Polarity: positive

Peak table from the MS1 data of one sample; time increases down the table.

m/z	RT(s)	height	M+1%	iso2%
114.964	650	8.1e0	-	-
115.972	651	3.3e1	-	-
171.151	651	5.9e0	-	-
143.961	651	3.1e1	-	-
111.981	651	2.8e1	-	-
138.980	651	8.1e0	-	-
161.985	652	4.1e0	-	-
335.263	652	7.0e1	-	-
520.272	652	4.7e1	-	-
140.996	652	2.2e1	-	-
130.972	653	4.6e1	-	-
163.998	654	1.0e1	-	-
101.034	654	3.0e0	-	-
278.225	655	8.8e1	-	-
100.012	655	1.4e1	-	-
114.969	655	1.3e1	-	-
127.976	655	7.1e0	-	-
243.892	656	1.1e1	-	-
141.966	656	8.4e1	-	-
115.963	657	2.5e1	-	-
112.960	657	1.3e1	-	-
349.145	657	9.5e0	-	-
117.961	658	2.1e1	-	-
137.975	658	9.8e0	-	-
126.967	658	1.4e1	-	-
114.082	658	7.5e0	-	-
114.964	659	1.5e1	-	-
184.988	660	3.5e1	-	-
100.955	660	6.1e0	-	-
128.957	661	5.5e1	-	-
111.522	661	3.2e1	-	-
140.992	661	1.5e1	-	-
113.012	661	1.4e1	-	-
372.159	661	4.1e0	-	-
141.961	662	6.4e1	-	-
143.963	662	3.0e1	-	-
199.986	662	7.1e0	-	-
142.951	662	4.1e0	-	-
184.991	663	4.2e1	-	-
155.996	663	4.1e0	-	-
101.073	663	1.3e1	-	-
128.953	664	4.3e1	-	-
158.967	664	1.1e2	-	-
113.015	665	1.8e1	-	-
142.984	665	1.5e1	-	-
124.955	665	6.1e0	-	-
112.518	666	2.4e1	-	-
110.516	666	7.1e0	-	-
110.020	666	4.8e1	-	-
126.959	666	7.0e0	-	-
140.997	667	2.7e1	-	-
366.367	667	1.3e1	-	-
113.966	667	6.3e1	-	-
166.005	668	9.1e0	-	-
176.963	668	6.1e0	-	-
154.987	668	3.6e1	-	-
115.968	668	3.3e1	-	-
186.966	669	5.7e1	-	-
172.976	669	1.5e1	-	-
480.312	670	4.3e1	-	-
241.887	670	3.5e1	-	-
143.968	670	3.1e1	-	-
113.019	670	1.9e1	-	-
955.566	670	1.4e1	-	-
101.503	670	5.1e0	-	-
113.964	671	5.9e1	-	-
338.283	671	3.0e1	-	-
112.516	671	1.6e1	-	-
184.990	672	3.6e1	-	-
288.633	672	2.8e1	-	-
278.621	672	2.0e1	-	-
595.321	672	1.1e1	-	-
335.170	672	1.9e1	-	-
452.243	673	7.6e1	-	-
128.956	673	5.6e1	-	-
111.980	673	1.5e1	-	-
642.245	673	1.0e1	-	-
619.279	673	4.8e1	-	-
412.213	673	3.4e1	-	-
140.988	673	2.1e1	-	-
112.950	673	6.2e0	-	-
163.997	674	1.4e1	-	-
338.586	674	7.1e0	-	-
287.113	674	6.1e0	-	-
500.273	674	4.7e1	-	-
112.522	674	1.6e1	-	-
617.256	675	1.6e1	-	-
622.252	675	2.0e1	-	-
113.014	676	1.7e1	-	-
497.317	677	7.8e1	-	-
543.328	677	3.5e1	-	-
337.172	677	1.4e1	-	-
354.272	678	5.9e1	-	-
561.178	678	4.5e1	-	-
1068.502	678	8.1e0	-	-
558.179	678	6.5e1	-	-
488.245	678	3.6e1	-	-
336.262	678	1.2e1	-	-
569.231	679	2.6e1	-	-
156.997	679	1.8e1	-	-
